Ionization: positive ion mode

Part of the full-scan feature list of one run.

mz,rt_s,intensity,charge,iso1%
100.508,409,1.6e1,-,-
112.019,409,3.3e1,-,-
877.250,409,1.1e1,-,-
141.960,410,4.3e1,-,-
145.932,410,1.4e1,-,-
112.958,410,1.0e1,-,-
102.015,410,9.3e0,-,-
169.981,411,1.9e1,-,-
186.959,411,5.4e1,-,-
139.993,411,8.5e0,-,-
599.172,413,1.6e1,-,-
141.965,414,5.0e1,-,-
111.982,414,2.1e1,-,-
113.966,415,6.1e1,-,-
156.970,415,1.3e1,-,-
115.965,416,1.5e1,-,-
111.986,416,2.7e1,-,-
139.988,416,1.2e1,-,-
159.972,417,1.1e1,-,-
169.974,418,9.1e0,-,-
128.954,418,5.6e1,-,-
1461.642,419,1.2e1,-,-
186.963,421,5.6e1,-,-
329.081,422,8.1e0,-,-
158.006,423,2.4e1,-,-
111.986,423,2.0e1,-,-
184.989,423,1.1e1,-,-
165.985,423,9.5e0,-,-
714.073,423,5.9e1,-,-
430.003,424,2.9e1,-,-
426.035,424,1.2e1,-,-
169.983,425,1.7e1,-,-
646.285,425,1.0e1,-,-
428.031,425,1.0e1,-,-
141.964,426,4.1e1,-,-
112.960,426,1.0e1,-,-
130.009,426,1.0e1,-,-
112.019,427,3.9e1,-,-
712.205,428,4.2e1,-,-
107.085,428,1.5e1,-,-
